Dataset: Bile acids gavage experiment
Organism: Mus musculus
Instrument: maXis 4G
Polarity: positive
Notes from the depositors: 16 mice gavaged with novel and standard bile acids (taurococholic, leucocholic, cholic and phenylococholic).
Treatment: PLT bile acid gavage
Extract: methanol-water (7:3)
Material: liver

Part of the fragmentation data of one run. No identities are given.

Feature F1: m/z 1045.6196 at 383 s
strong (>30%): 520.3369 521.3407
medium (5-30%): 104.1111 184.0747 522.3435 542.3199 544.3369 545.3397
weak (<5%): 543.3214 1041.6718

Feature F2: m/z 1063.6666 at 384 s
strong (>30%): 520.3373 521.3403 544.3358 1063.6725
medium (5-30%): 104.1111 184.0739 542.3175 545.3408 546.3416
weak (<5%): 522.3381

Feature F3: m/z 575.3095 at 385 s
strong (>30%): 104.1111
medium (5-30%): 184.0744 240.1005 497.1943 503.1838 526.3265 544.3380 550.3286 568.3353 575.3094

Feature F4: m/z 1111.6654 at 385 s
strong (>30%): 542.3180 544.3358 566.3195 568.3372 590.3194 1111.6687
medium (5-30%): 104.1112 545.3414 569.3396 1109.6531

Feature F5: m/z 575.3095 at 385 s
strong (>30%): 104.1111
medium (5-30%): 184.0748 479.1824 497.1924 503.1847 521.1934 526.3226 544.3372 550.3253 568.3353

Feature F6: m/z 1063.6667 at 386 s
strong (>30%): 104.1113 520.3375 521.3416 542.3217 544.3354
medium (5-30%): 184.0755 543.3204 545.3432 566.3184 1063.6702

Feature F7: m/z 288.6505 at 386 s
strong (>30%): 104.1115 184.0751 190.9640
medium (5-30%): 125.0036 131.0010 149.0172 198.9647 216.9810 228.9786 255.9989

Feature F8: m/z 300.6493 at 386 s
strong (>30%): 104.1107 184.0737
medium (5-30%): 86.1025 125.0052 131.0015 198.9639 216.9802 240.0982 255.0907 255.9932

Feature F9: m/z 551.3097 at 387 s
strong (>30%): 104.1111 184.0756 497.1942
medium (5-30%): 337.2700 479.1785 502.3295 505.2314 506.2344 507.2480 521.3412

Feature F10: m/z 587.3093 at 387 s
strong (>30%): 104.1120 531.2457
medium (5-30%): 146.9825 184.0737 313.2698 497.2003 532.2471
weak (<5%): 407.2569 521.1971 550.3206

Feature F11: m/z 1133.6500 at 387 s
strong (>30%): 104.1127 184.0750 544.3371 566.3200 568.3333 590.3251
medium (5-30%): 520.3377 542.3267 591.3288 1133.6570

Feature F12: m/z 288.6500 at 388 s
strong (>30%): 125.0016 184.0752 190.9650 216.9773 228.9783 240.0997
medium (5-30%): 104.1100 149.0133 167.0251 181.0278

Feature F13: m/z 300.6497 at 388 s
strong (>30%): 184.0731
medium (5-30%): 91.0598 104.1118 107.0889 125.0033 149.0159 172.9582 216.9771 224.0995 228.9758

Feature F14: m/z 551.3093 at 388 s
strong (>30%): 104.1117 184.0738
medium (5-30%): 185.0790 362.2714 503.1877 505.2364 506.2275 518.3176 521.1941 551.3126

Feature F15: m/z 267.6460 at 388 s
strong (>30%): 184.0755
medium (5-30%): 125.0025 154.9426 181.0295 190.9639 198.9698 216.9757 228.9808 240.1008 258.0388

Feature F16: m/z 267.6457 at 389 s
strong (>30%): 125.0033 184.0758
medium (5-30%): 86.0995 104.1107 118.9254 136.9326 181.0262 190.9651 216.9810 240.0983

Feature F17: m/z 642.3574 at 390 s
strong (>30%): 188.0918 339.2869
medium (5-30%): 152.0731 170.0826 206.1039 220.0368 283.0176 340.2897 540.3038 558.3167

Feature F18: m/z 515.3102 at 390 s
strong (>30%): 146.9844 313.2736 459.2465
medium (5-30%): 104.1119 164.9938 184.0737 240.1021 460.2494
weak (<5%): 314.2735 335.2566

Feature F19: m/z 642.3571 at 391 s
strong (>30%): 188.0936 339.2871
medium (5-30%): 140.0716 152.0700 206.1023 220.0378 283.0214 340.2894 540.3043 558.3154

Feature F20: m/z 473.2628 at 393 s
strong (>30%): 433.2298
medium (5-30%): 164.0107 195.0031 313.2708 415.2203 434.2359 467.2061
weak (<5%): 120.9706 353.2660 449.1988

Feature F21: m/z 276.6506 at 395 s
strong (>30%): 104.1095 184.0750 216.9752
medium (5-30%): 131.0002 162.9493 167.0214 190.9643 198.9712 228.9779 255.9966

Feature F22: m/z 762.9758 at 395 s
strong (>30%): 104.1109 518.3174 762.9770
medium (5-30%): 459.2451 496.3369 515.3088 515.8112 519.3206
weak (<5%): 105.1131 497.3368

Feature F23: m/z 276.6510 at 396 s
strong (>30%): 104.1106 184.0759 216.9786
medium (5-30%): 112.9962 125.0010 172.9553 185.0760 190.9668 193.9604 228.9803

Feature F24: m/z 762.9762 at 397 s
strong (>30%): 104.1112 518.3190
medium (5-30%): 105.1137 459.2497 478.3242 496.3416 519.3256 520.3135
weak (<5%): 184.0768 497.3379

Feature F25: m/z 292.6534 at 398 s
strong (>30%): 104.1113 184.0746 190.9605 228.9791
medium (5-30%): 86.1053 131.0045 136.9320 162.9481 172.9531 216.9798

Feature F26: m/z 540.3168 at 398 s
strong (>30%): 104.1107 184.0742
medium (5-30%): 146.9839 240.1012 339.2864 459.2484 478.3254 483.2430 485.2641 499.2091

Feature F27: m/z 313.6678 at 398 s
strong (>30%): 104.1117 149.0146 184.0731
medium (5-30%): 112.9939 125.0062 131.0051 167.0246 192.9578 216.9784 246.9906

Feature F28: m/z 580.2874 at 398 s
strong (>30%): 104.1106 184.0739
medium (5-30%): 105.1159 216.9784 419.1808 437.2044 449.2069 478.2571 498.1974 534.2852

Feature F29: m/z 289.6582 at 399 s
strong (>30%): 184.0746
medium (5-30%): 104.1109 149.0147 162.9465 167.0204 190.9603 198.9665 216.9782 228.9815 240.0983

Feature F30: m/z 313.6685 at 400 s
strong (>30%): 184.0723
medium (5-30%): 86.0977 95.0897 104.1111 121.1040 149.0144 167.0257 190.9615 214.9400 228.9783

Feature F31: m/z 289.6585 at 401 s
strong (>30%): 104.1129 184.0739 216.9770
medium (5-30%): 131.0043 149.0137 172.9545 180.9558 190.9658 210.9704 228.9788

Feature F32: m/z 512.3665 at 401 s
strong (>30%): 104.1112 184.0740 258.1080
medium (5-30%): 124.9989 139.0207 181.0235 185.0739 240.0967 478.2627 480.3439

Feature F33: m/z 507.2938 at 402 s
strong (>30%): 104.1103 184.0734 475.2128 496.3376
medium (5-30%): 337.2688 339.2847 457.2050 476.2229 478.3204 493.2224

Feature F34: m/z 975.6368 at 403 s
strong (>30%): 104.1122 496.3338
medium (5-30%): 184.0770 478.3123 482.3487 497.3401 498.3439 518.3052 522.3556 544.3368

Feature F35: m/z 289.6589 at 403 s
strong (>30%): 104.1119 184.0752 216.9736
medium (5-30%): 86.1019 125.0057 136.9367 149.0144 167.0208 190.9691 228.9776

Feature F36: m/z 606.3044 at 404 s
strong (>30%): 104.1112
medium (5-30%): 86.1013 184.0760 216.9781 314.0668 339.2208 501.2239 504.2678 505.2786 560.2989

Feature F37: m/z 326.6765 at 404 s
strong (>30%): 104.1105 184.0747
medium (5-30%): 86.1019 112.9949 149.0126 167.0265 198.9680 228.9771 240.1018 244.0264

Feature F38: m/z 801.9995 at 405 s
strong (>30%): 104.1106 544.3334
medium (5-30%): 105.1146 485.2690 522.3519 544.2771 545.3416
weak (<5%): 523.3501 542.3264 655.1552

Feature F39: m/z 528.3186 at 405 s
strong (>30%): 104.1117
medium (5-30%): 105.1137 184.0752 185.0769 186.0805 240.0992 385.2692 504.3402 525.3702 528.3188

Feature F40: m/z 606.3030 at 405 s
strong (>30%): 104.1108
medium (5-30%): 216.9778 340.2219 445.2060 475.2070 501.2297 504.2682 505.2736 560.2996 561.3013

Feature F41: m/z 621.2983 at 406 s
strong (>30%): 140.0723 155.0107 184.0732 203.0566 265.0094 283.0139 475.9921 477.9849 540.0051 558.0206

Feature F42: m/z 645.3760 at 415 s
strong (>30%): 188.0936 341.3038
medium (5-30%): 122.0632 140.0730 152.0718 220.0376 294.0744 342.3059 542.3224 560.3372

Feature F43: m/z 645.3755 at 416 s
strong (>30%): 188.0923 341.3016
medium (5-30%): 122.0661 152.0716 206.1023 220.0320 294.0737 342.3054 542.3189 560.3347

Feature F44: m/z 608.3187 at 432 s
strong (>30%): 104.1113
medium (5-30%): 105.1182 184.0746 216.9767 477.2313 503.2498 506.2901 507.2896 562.3233 608.3267

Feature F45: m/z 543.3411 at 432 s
strong (>30%): 104.1112 487.2769
medium (5-30%): 146.9842 341.3014 488.2823 506.3582 543.3424
weak (<5%): 105.1137 184.0727 506.2869

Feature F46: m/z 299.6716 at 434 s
strong (>30%): 184.0756 228.9799
medium (5-30%): 86.1053 104.1118 131.0046 149.0135 190.9633 198.9719 216.9761 246.9887

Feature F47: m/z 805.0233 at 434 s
strong (>30%): 104.1103 546.3497
medium (5-30%): 86.0988 184.0790 487.2709 524.3698 547.3592 548.3521
weak (<5%): 103.9351 488.2847

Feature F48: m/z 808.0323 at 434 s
strong (>30%): 104.1111 546.3504 547.3521
medium (5-30%): 184.0736 487.2745 524.3635 548.3494
weak (<5%): 488.2877 525.3674 805.5123

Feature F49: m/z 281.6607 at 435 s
strong (>30%): 104.1113 184.0720 216.9785
medium (5-30%): 112.9933 124.9990 149.0191 172.9542 190.9646 210.9685 228.9781

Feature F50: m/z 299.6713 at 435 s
strong (>30%): 184.0761 190.9643
medium (5-30%): 86.0987 104.1118 112.9968 149.0128 167.0237 172.9554 216.9769 228.9827

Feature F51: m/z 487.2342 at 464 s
strong (>30%): 367.1920 368.1949
medium (5-30%): 197.0317 371.1750 385.1989 444.8784
weak (<5%): 134.0646 207.0417 284.9803 289.1013

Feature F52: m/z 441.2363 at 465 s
strong (>30%): 337.2046
medium (5-30%): 109.0685 183.0434 319.1877 320.1984 338.2065 355.2144 367.1892
weak (<5%): 117.0737 155.0086

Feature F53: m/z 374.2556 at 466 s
strong (>30%): 95.0906 109.1044 131.0041 149.0133 167.0234 245.2256 263.2359 337.2016
medium (5-30%): 319.1895 337.2743

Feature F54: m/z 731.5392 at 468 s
strong (>30%): 184.0737 377.2636
medium (5-30%): 378.2682
weak (<5%): 332.9354 344.1897 349.1840 377.1483 379.2708 599.3061 627.7126

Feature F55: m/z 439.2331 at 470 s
strong (>30%): 337.2029
medium (5-30%): 319.1906 320.1985 338.2028 355.2135
weak (<5%): 81.0768 84.0951 133.9880 320.3106 360.2227

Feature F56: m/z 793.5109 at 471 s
strong (>30%): 337.2041 393.2281
medium (5-30%): 184.0750 197.0791 319.1906 338.2057 355.2158 377.2616 394.2328 439.2309

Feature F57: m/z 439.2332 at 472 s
strong (>30%): 319.1918 337.2043 338.2072
medium (5-30%): 339.2177 355.2128 360.2184
weak (<5%): 95.0890 155.0138 320.1875 337.1564

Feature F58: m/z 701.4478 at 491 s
strong (>30%): 184.0736 373.2074
medium (5-30%): 374.2108
weak (<5%): 185.0769 375.2147

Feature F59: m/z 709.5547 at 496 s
strong (>30%): 353.2654 379.2825
medium (5-30%): 184.0742 213.1063 349.2101 351.2289 354.2353 354.2689 377.2328 380.2895

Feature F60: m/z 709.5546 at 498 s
strong (>30%): 184.0721 353.2620 379.2798
medium (5-30%): 185.0773 208.0106 349.2087 351.2364 354.2724 380.2834 707.3235
